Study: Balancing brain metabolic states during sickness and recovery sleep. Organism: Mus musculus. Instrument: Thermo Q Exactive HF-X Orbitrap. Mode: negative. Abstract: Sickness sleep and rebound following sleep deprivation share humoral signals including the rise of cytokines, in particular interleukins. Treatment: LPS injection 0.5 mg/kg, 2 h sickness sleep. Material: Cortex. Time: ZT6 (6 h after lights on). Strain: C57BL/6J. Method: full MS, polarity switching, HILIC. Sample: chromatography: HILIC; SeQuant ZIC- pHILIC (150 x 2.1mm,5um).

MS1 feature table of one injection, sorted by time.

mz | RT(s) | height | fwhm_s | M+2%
94.9906 | 1122 | 2.4e6 | 7 | -
73.0294 | 1123 | 2.0e6 | 7 | -
171.1391 | 1123 | 1.5e6 | 5 | -
176.9607 | 1123 | 1.5e6 | 25 | -
112.0516 | 1123 | 1.1e6 | 189 | -
157.1233 | 1125 | 4.3e6 | 10 | -
216.9252 | 1125 | 9.5e5 | 39 | -
143.1077 | 1126 | 3.1e6 | 10 | -
89.0244 | 1126 | 9.6e5 | 10 | -
129.0920 | 1127 | 2.4e6 | 23 | -
94.9903 | 1127 | 2.1e6 | 10 | -
234.9358 | 1128 | 1.5e6 | 130 | -
73.0294 | 1129 | 1.9e6 | 18 | -
171.1391 | 1131 | 1.5e6 | 12 | -
84.0091 | 1131 | 1.4e6 | 51 | -
115.0399 | 1131 | 9.3e5 | 7 | -
157.1233 | 1132 | 4.3e6 | 12 | -
101.0607 | 1132 | 4.0e6 | 12 | -
129.0920 | 1132 | 2.4e6 | 14 | -
166.9936 | 1132 | 1.4e6 | 33 | -
143.1076 | 1134 | 3.2e6 | 12 | -
83.0251 | 1135 | 4.1e5 | 36 | -
156.9423 | 1135 | 3.0e5 | 14 | -
374.8786 | 1138 | 1.9e6 | 98 | -
174.9758 | 1138 | 6.6e5 | 12 | -
550.8429 | 1138 | 5.7e5 | 89 | -
89.0244 | 1139 | 9.2e5 | 6 | -
116.9284 | 1139 | 6.4e5 | 117 | -
101.0243 | 1139 | 6.0e5 | 316 | -
234.9234 | 1140 | 1.4e6 | 152 | -
94.9917 | 1140 | 1.1e6 | 9 | -
93.0013 | 1141 | 1.0e6 | 98 | -
94.9806 | 1143 | 4.5e6 | 10 | -
115.0764 | 1143 | 4.4e6 | 8 | -
93.0345 | 1143 | 4.3e6 | 12 | -
392.8769 | 1143 | 1.6e6 | 132 | 9
143.1077 | 1145 | 3.0e6 | 10 | -
94.9929 | 1146 | 9.3e5 | 20 | -
109.0406 | 1146 | 5.5e5 | 36 | -
106.0410 | 1146 | 4.9e5 | 23 | -
96.9600 | 1146 | 4.1e5 | 20 | -
196.9386 | 1147 | 3.1e6 | 23 | -
116.9285 | 1147 | 2.0e6 | 10 | -
171.1390 | 1147 | 1.5e6 | 6 | -
312.9133 | 1147 | 2.9e5 | 24 | -
115.0764 | 1148 | 4.0e6 | 9 | -
194.9058 | 1148 | 1.4e6 | 14 | -
394.8845 | 1149 | 4.3e5 | 19 | -
234.9234 | 1151 | 3.2e6 | 9 | -
86.9747 | 1152 | 9.4e5 | 19 | -
252.9340 | 1153 | 1.4e6 | 18 | -
330.9114 | 1153 | 4.8e5 | 17 | -
414.8589 | 1153 | 3.1e5 | 20 | -
138.0196 | 1154 | 3.5e6 | 6 | -
234.9234 | 1154 | 3.2e6 | 6 | 6
143.1077 | 1154 | 3.0e6 | 6 | -
73.0295 | 1154 | 1.9e6 | 13 | -
116.9285 | 1154 | 1.7e6 | 5 | -
312.9008 | 1154 | 3.5e5 | 16 | -
294.8901 | 1154 | 2.8e5 | 16 | -
128.0353 | 1155 | 2.5e6 | 16 | -
265.1479 | 1155 | 2.2e6 | 13 | 4
325.1843 | 1155 | 8.4e5 | 14 | -
311.1687 | 1155 | 7.9e5 | 14 | -
297.1529 | 1155 | 3.0e5 | 13 | -
219.1754 | 1156 | 4.3e6 | 45 | -
101.0607 | 1156 | 3.8e6 | 9 | -
166.0543 | 1156 | 2.4e6 | 19 | -
112.9855 | 1156 | 6.3e5 | 41 | -
105.9359 | 1156 | 3.8e5 | 13 | -
93.0345 | 1159 | 4.0e6 | 16 | -
174.9541 | 1159 | 5.7e5 | 6 | -
339.1998 | 1159 | 4.4e5 | 13 | -
151.0400 | 1160 | 6.4e5 | 10 | -
135.9450 | 1160 | 5.5e5 | 9 | -
235.1214 | 1160 | 3.2e5 | 11 | -
84.0091 | 1161 | 1.2e6 | 215 | -
205.1597 | 1161 | 7.2e5 | 11 | -
264.1605 | 1161 | 3.7e5 | 40 | -
170.9969 | 1161 | 3.6e5 | 50 | -
233.1911 | 1161 | 3.5e5 | 7 | -
129.0921 | 1162 | 2.3e6 | 8 | -
73.0295 | 1162 | 1.9e6 | 6 | -
157.1233 | 1163 | 4.5e6 | 9 | -
101.0607 | 1163 | 4.1e6 | 9 | -
116.9285 | 1163 | 3.7e6 | 8 | -
87.0451 | 1163 | 3.1e6 | 8 | -
248.9733 | 1163 | 1.4e6 | 8 | -
172.9579 | 1163 | 7.4e5 | 51 | -
105.9359 | 1163 | 6.1e5 | 36 | -
107.9341 | 1163 | 2.9e5 | 32 | -
115.0764 | 1164 | 4.4e6 | 9 | -
128.0353 | 1164 | 3.0e6 | 8 | -
115.0400 | 1168 | 8.7e5 | 33 | -
117.9286 | 1168 | 5.5e5 | 40 | -
195.9058 | 1168 | 4.1e5 | 34 | -
87.0451 | 1169 | 3.0e6 | 11 | -
73.0295 | 1169 | 1.9e6 | 7 | -
156.9461 | 1169 | 1.4e6 | 12 | -
194.9058 | 1170 | 2.7e6 | 36 | -
151.0400 | 1170 | 6.4e5 | 14 | -
141.0112 | 1172 | 4.3e5 | 9 | 34
115.0400 | 1175 | 8.5e5 | 6 | -
272.8833 | 1175 | 4.8e5 | 36 | -
138.0196 | 1176 | 3.5e6 | 9 | -
87.0451 | 1176 | 3.1e6 | 10 | -
96.9696 | 1176 | 1.7e6 | 64 | -
128.0353 | 1178 | 3.7e6 | 16 | -
166.9937 | 1178 | 1.3e6 | 85 | -
89.0244 | 1180 | 1.1e6 | 24 | -
115.0400 | 1180 | 8.2e5 | 12 | -
121.0294 | 1181 | 4.1e6 | 36 | -
135.9450 | 1183 | 1.2e6 | 23 | -
351.3112 | 1184 | 6.5e5 | 46 | -
95.9801 | 1184 | 4.1e5 | 506 | -
116.9285 | 1185 | 4.0e6 | 5 | -
151.0400 | 1185 | 6.5e5 | 13 | -
157.1233 | 1188 | 4.5e6 | 8 | -
116.9285 | 1188 | 3.6e6 | 5 | -
128.0353 | 1188 | 3.6e6 | 9 | -
135.9450 | 1190 | 1.4e6 | 114 | -
115.0400 | 1190 | 8.2e5 | 6 | -
114.9362 | 1192 | 3.3e5 | 101 | -
143.1077 | 1193 | 3.3e6 | 62 | -
106.0410 | 1193 | 2.2e6 | 5 | -
233.8717 | 1193 | 4.6e5 | 38 | -
240.8708 | 1193 | 3.3e5 | 99 | -
132.0567 | 1193 | 3.1e5 | 5 | -
107.0363 | 1193 | 2.9e5 | 5 | -
157.1233 | 1194 | 4.4e6 | 6 | -
121.0294 | 1194 | 4.2e6 | 14 | -
93.0013 | 1194 | 8.1e5 | 12 | -
76.9700 | 1196 | 3.5e5 | 87 | -
133.0142 | 1196 | 2.9e5 | 139 | -
93.0345 | 1199 | 4.0e6 | 28 | -
101.0244 | 1200 | 5.6e5 | 23 | -
128.0353 | 1201 | 3.6e6 | 23 | -
89.0244 | 1201 | 1.1e6 | 26 | -
199.1703 | 1201 | 9.9e5 | 63 | -
105.0556 | 1201 | 4.8e5 | 303 | -
73.0295 | 1205 | 2.1e6 | 40 | -
138.0196 | 1206 | 3.6e6 | 29 | -
93.0013 | 1206 | 7.7e5 | 9 | -
93.0013 | 1210 | 7.4e5 | 5 | -
105.0556 | 1211 | 5.0e5 | 17 | -
101.0607 | 1213 | 4.4e6 | 18 | -
171.1390 | 1213 | 1.7e6 | 149 | -
89.0244 | 1213 | 1.1e6 | 6 | -
87.0451 | 1214 | 3.3e6 | 5 | -
157.1233 | 1215 | 4.4e6 | 6 | -
121.0294 | 1215 | 4.2e6 | 18 | -
151.0400 | 1215 | 6.6e5 | 10 | -
101.0244 | 1215 | 5.4e5 | 33 | -
138.0196 | 1216 | 3.5e6 | 12 | -
174.0407 | 1216 | 2.7e6 | 48 | -
73.0295 | 1216 | 2.1e6 | 12 | -
93.0013 | 1216 | 7.7e5 | 82 | -
101.0607 | 1218 | 4.3e6 | 7 | -
93.0345 | 1218 | 3.9e6 | 9 | -
87.0451 | 1218 | 3.4e6 | 12 | -
129.0920 | 1221 | 2.5e6 | 12 | -
101.0607 | 1224 | 4.5e6 | 14 | -
89.0244 | 1224 | 1.4e6 | 23 | -
128.0352 | 1225 | 3.1e6 | 18 | -
174.0407 | 1228 | 2.6e6 | 153 | -
73.0295 | 1229 | 2.2e6 | 17 | -
105.0556 | 1229 | 4.7e5 | 15 | -
112.9856 | 1231 | 8.1e5 | 7 | -
106.0410 | 1232 | 2.9e6 | 6 | -
109.0406 | 1232 | 7.0e5 | 17 | -
129.0920 | 1234 | 2.5e6 | 29 | -
93.0345 | 1237 | 4.0e6 | 8 | -
112.9855 | 1237 | 8.9e5 | 9 | -
138.0196 | 1238 | 3.6e6 | 9 | -
151.0400 | 1238 | 6.6e5 | 6 | -
115.0400 | 1239 | 9.3e5 | 64 | -
83.0251 | 1239 | 5.6e5 | 31 | -
107.0362 | 1239 | 4.3e5 | 6 | -
132.0566 | 1239 | 3.8e5 | 5 | -
91.0301 | 1239 | 3.5e5 | 6 | -
128.0352 | 1243 | 2.7e6 | 124 | -
73.0295 | 1243 | 2.2e6 | 35 | -
121.0294 | 1244 | 4.3e6 | 9 | -
93.0345 | 1244 | 3.9e6 | 6 | -
143.1076 | 1244 | 3.3e6 | 31 | -
151.0400 | 1244 | 6.3e5 | 9 | -
138.0196 | 1246 | 3.6e6 | 8 | -
87.0451 | 1246 | 3.6e6 | 15 | -
283.2642 | 1246 | 2.1e6 | 79 | -
121.0294 | 1247 | 4.3e6 | 7 | -
93.0345 | 1247 | 3.8e6 | 5 | -
96.9696 | 1247 | 1.5e6 | 49 | -
89.0244 | 1247 | 1.1e6 | 7 | -
143.1076 | 1254 | 3.2e6 | 14 | -
129.0920 | 1254 | 2.6e6 | 23 | -
85.0295 | 1254 | 6.5e5 | 69 | -
138.0196 | 1257 | 3.4e6 | 14 | -
151.0400 | 1257 | 6.9e5 | 9 | -
107.0362 | 1257 | 5.2e5 | 8 | -
112.9855 | 1259 | 8.8e5 | 20 | -
87.0451 | 1261 | 3.5e6 | 10 | -
101.0608 | 1266 | 4.4e6 | 7 | -
283.2642 | 1266 | 2.1e6 | 126 | -
87.0451 | 1268 | 3.5e6 | 5 | -
93.0345 | 1269 | 3.9e6 | 16 | -
107.0362 | 1269 | 5.1e5 | 5 | -
76.9700 | 1269 | 3.2e5 | 75 | -
101.0607 | 1270 | 4.4e6 | 25 | -
105.0556 | 1270 | 5.3e5 | 30 | -
121.0294 | 1271 | 4.4e6 | 32 | -
93.0345 | 1276 | 3.7e6 | 9 | -
87.0451 | 1278 | 3.2e6 | 6 | -
96.9696 | 1278 | 1.4e6 | 14 | -
166.9936 | 1279 | 1.4e6 | 61 | -
101.0243 | 1279 | 5.5e5 | 13 | -
112.9855 | 1280 | 8.6e5 | 18 | -
151.0400 | 1280 | 6.3e5 | 15 | -
126.0308 | 1280 | 4.4e5 | 121 | -
117.0192 | 1280 | 3.9e5 | 80 | -
73.0295 | 1283 | 2.1e6 | 11 | -
105.0556 | 1283 | 5.6e5 | 14 | -
157.1233 | 1284 | 4.3e6 | 15 | -
106.0410 | 1284 | 4.0e6 | 10 | -
93.0345 | 1284 | 3.8e6 | 9 | -
129.0920 | 1284 | 2.5e6 | 11 | -
109.0406 | 1284 | 9.4e5 | 20 | -
107.0362 | 1284 | 6.0e5 | 7 | -
120.0566 | 1284 | 3.3e5 | 18 | -
136.0515 | 1284 | 3.0e5 | 17 | -
163.0624 | 1284 | 2.9e5 | 8 | -
87.0451 | 1285 | 3.2e6 | 5 | -
91.0301 | 1285 | 5.3e5 | 18 | -
132.0566 | 1285 | 4.6e5 | 18 | -
87.0451 | 1290 | 3.6e6 | 24 | -
255.2330 | 1290 | 3.2e6 | 169 | -
105.0556 | 1290 | 5.6e5 | 13 | -
96.9696 | 1292 | 1.4e6 | 8 | -
92.0254 | 1292 | 4.5e5 | 31 | -
110.0359 | 1292 | 3.0e5 | 18 | -
83.0251 | 1293 | 8.8e5 | 18 | -
85.0295 | 1293 | 7.7e5 | 65 | -
101.0607 | 1297 | 4.3e6 | 13 | -
138.0196 | 1297 | 3.3e6 | 5 | -
143.1077 | 1297 | 3.0e6 | 5 | -
151.0400 | 1299 | 6.2e5 | 14 | -
121.0294 | 1300 | 4.2e6 | 15 | -
157.1233 | 1301 | 4.3e6 | 79 | -
138.0196 | 1301 | 3.5e6 | 8 | -
129.0920 | 1301 | 2.6e6 | 17 | -
171.1390 | 1301 | 1.6e6 | 79 | -
93.0346 | 1302 | 3.8e6 | 7 | -
73.0295 | 1302 | 2.1e6 | 8 | -
112.9855 | 1303 | 8.6e5 | 21 | -
101.0243 | 1303 | 5.4e5 | 61 | -
93.0345 | 1305 | 3.8e6 | 11 | -
87.0451 | 1305 | 3.6e6 | 20 | -
96.9696 | 1305 | 1.4e6 | 61 | -
165.0192 | 1305 | 4.4e5 | 480 | -
101.0607 | 1306 | 4.4e6 | 17 | -
105.0556 | 1308 | 5.4e5 | 37 | -
138.0196 | 1309 | 3.4e6 | 5 | -
73.0295 | 1314 | 2.2e6 | 23 | -
166.9936 | 1315 | 1.2e6 | 13 | -
121.0294 | 1316 | 4.0e6 | 5 | -
101.0607 | 1317 | 4.4e6 | 17 | -
93.0345 | 1317 | 4.0e6 | 11 | -
138.0196 | 1317 | 3.5e6 | 18 | -
143.1076 | 1317 | 3.3e6 | 31 | -
129.0920 | 1317 | 2.5e6 | 41 | -
76.9700 | 1317 | 3.1e5 | 11 | -
151.0399 | 1318 | 7.4e5 | 141 | -
101.0607 | 1320 | 4.4e6 | 5 | -
152.0352 | 1320 | 4.9e5 | 10 | -
107.0362 | 1320 | 4.5e5 | 6 | -
106.0410 | 1321 | 3.5e6 | 8 | 1
132.0566 | 1321 | 3.7e5 | 8 | -
93.0345 | 1323 | 3.7e6 | 7 | -
87.0451 | 1325 | 3.5e6 | 7 | -
121.0294 | 1326 | 4.1e6 | 11 | -
93.0345 | 1326 | 3.7e6 | 11 | -
107.0362 | 1331 | 3.6e5 | 5 | -
87.0451 | 1332 | 3.4e6 | 5 | -
85.0295 | 1333 | 8.0e5 | 20 | -
121.0294 | 1334 | 4.1e6 | 9 | -
93.0345 | 1334 | 3.7e6 | 9 | -
87.0451 | 1338 | 3.5e6 | 10 | -
158.1266 | 1339 | 4.4e5 | 185 | -
93.0345 | 1340 | 4.0e6 | 7 | -
138.0196 | 1340 | 3.5e6 | 15 | -
143.1076 | 1340 | 3.3e6 | 15 | -
82.0410 | 1340 | 4.3e5 | 5 | -
75.0087 | 1340 | 3.8e5 | 294 | -
163.0621 | 1340 | 3.5e5 | 6 | -
145.0518 | 1340 | 3.1e5 | 6 | -
121.0294 | 1344 | 4.0e6 | 11 | -
107.0362 | 1344 | 5.1e5 | 14 | -
132.0566 | 1344 | 4.0e5 | 14 | -
115.0764 | 1345 | 4.5e6 | 5 | -
106.0410 | 1345 | 4.0e6 | 11 | -
91.0300 | 1345 | 5.1e5 | 14 | -
136.0515 | 1345 | 3.2e5 | 14 | -
124.0515 | 1345 | 3.0e5 | 16 | -
111.0563 | 1345 | 2.8e5 | 15 | -
148.0515 | 1345 | 2.7e5 | 10 | -
121.0294 | 1349 | 3.9e6 | 6 | -
93.0345 | 1351 | 3.7e6 | 16 | -
138.0195 | 1351 | 3.5e6 | 7 | -
143.1076 | 1351 | 3.1e6 | 8 | -
73.0294 | 1352 | 2.1e6 | 25 | -
166.9936 | 1352 | 1.3e6 | 45 | -
87.0451 | 1353 | 3.4e6 | 9 | -
91.0221 | 1356 | 4.5e6 | 6 | -
138.0196 | 1357 | 3.5e6 | 10 | -
143.1076 | 1357 | 3.1e6 | 10 | -
129.0920 | 1357 | 2.4e6 | 10 | -
101.0607 | 1359 | 4.4e6 | 5 | -
121.0294 | 1359 | 4.1e6 | 14 | -
87.0451 | 1359 | 3.4e6 | 10 | -
255.2329 | 1360 | 2.8e6 | 32 | -
96.9695 | 1360 | 1.4e6 | 13 | -
93.0013 | 1361 | 7.3e5 | 162 | -
101.0607 | 1363 | 4.1e6 | 5 | -
87.0451 | 1366 | 3.4e6 | 10 | -
93.0345 | 1368 | 3.8e6 | 24 | -
128.0352 | 1368 | 1.6e6 | 11 | -
143.1076 | 1369 | 3.1e6 | 15 | -
93.0345 | 1370 | 3.7e6 | 3 | -
101.0607 | 1371 | 4.4e6 | 15 | -
138.0195 | 1371 | 3.5e6 | 14 | -
106.0409 | 1371 | 3.0e6 | 6 | -
85.0294 | 1371 | 7.8e5 | 9 | -
109.0406 | 1371 | 6.5e5 | 10 | -
91.0300 | 1371 | 3.6e5 | 20 | -
107.0362 | 1371 | 3.6e5 | 5 | -
132.0566 | 1371 | 3.3e5 | 5 | -
121.0294 | 1372 | 4.0e6 | 7 | -
87.0451 | 1374 | 3.4e6 | 8 | -
73.0294 | 1374 | 2.1e6 | 23 | -
112.9855 | 1374 | 7.8e5 | 34 | -
166.9936 | 1375 | 1.1e6 | 6 | -
129.0920 | 1376 | 2.4e6 | 15 | -
121.0294 | 1378 | 3.8e6 | 8 | -
93.0344 | 1378 | 3.4e6 | 7 | -
96.9695 | 1378 | 1.3e6 | 13 | -
283.2641 | 1379 | 1.8e6 | 10 | -
152.0352 | 1379 | 4.9e5 | 11 | -
73.0294 | 1380 | 2.1e6 | 10 | -
106.0410 | 1382 | 2.1e6 | 8 | -
171.1390 | 1383 | 1.4e6 | 10 | -
85.0294 | 1388 | 8.0e5 | 26 | -
101.0607 | 1390 | 4.2e6 | 6 | -
93.0345 | 1390 | 3.7e6 | 5 | -
143.1076 | 1390 | 3.1e6 | 9 | -
105.0556 | 1391 | 5.1e5 | 101 | -
174.0406 | 1393 | 1.7e6 | 90 | -
96.9695 | 1393 | 1.3e6 | 9 | -
84.0090 | 1393 | 1.2e6 | 26 | -
91.0300 | 1394 | 3.2e5 | 16 | -
112.9855 | 1395 | 7.4e5 | 11 | -
107.0362 | 1395 | 6.8e5 | 6 | -
132.0566 | 1395 | 3.6e5 | 7 | -
163.0621 | 1395 | 3.2e5 | 14 | -
76.9700 | 1397 | 3.1e5 | 101 | -
101.0607 | 1398 | 3.9e6 | 6 | -
93.0344 | 1398 | 3.4e6 | 10 | -
89.0244 | 1399 | 1.6e6 | 265 | -
166.9935 | 1399 | 1.1e6 | 10 | -
93.0345 | 1400 | 3.8e6 | 25 | -
73.0294 | 1400 | 2.0e6 | 14 | -
101.0607 | 1402 | 4.4e6 | 16 | -
121.0294 | 1402 | 4.0e6 | 7 | -
138.0195 | 1402 | 3.5e6 | 16 | -
129.0920 | 1402 | 2.4e6 | 20 | -
157.1233 | 1403 | 4.1e6 | 39 | -
143.1076 | 1403 | 3.2e6 | 13 | -
255.2329 | 1403 | 2.9e6 | 29 | -
283.2641 | 1403 | 1.9e6 | 29 | -
96.9695 | 1403 | 1.3e6 | 25 | -
166.9935 | 1403 | 1.1e6 | 10 | -
107.0362 | 1403 | 6.4e5 | 5 | -
152.0352 | 1403 | 4.7e5 | 8 | -
148.0515 | 1403 | 2.8e5 | 6 | -
112.9855 | 1405 | 8.1e5 | 13 | -
121.0294 | 1408 | 4.1e6 | 13 | -
115.0764 | 1410 | 4.4e6 | 6 | -
106.0409 | 1410 | 2.9e6 | 7 | -
107.0362 | 1410 | 4.1e5 | 5 | -
138.0195 | 1414 | 3.5e6 | 6 | -
129.0920 | 1414 | 2.4e6 | 7 | -
121.0294 | 1415 | 4.0e6 | 5 | -
143.1076 | 1415 | 3.0e6 | 7 | -
101.0243 | 1415 | 5.1e5 | 85 | -
101.0607 | 1416 | 4.1e6 | 6 | -
91.0221 | 1417 | 4.4e6 | 5 | -
157.1233 | 1418 | 4.0e6 | 39 | -
138.0196 | 1418 | 3.6e6 | 7 | -
87.0451 | 1420 | 3.5e6 | 36 | -
143.1076 | 1420 | 3.0e6 | 6 | -
73.0294 | 1420 | 2.2e6 | 54 | -
78.9590 | 1422 | 3.2e5 | 68 | -
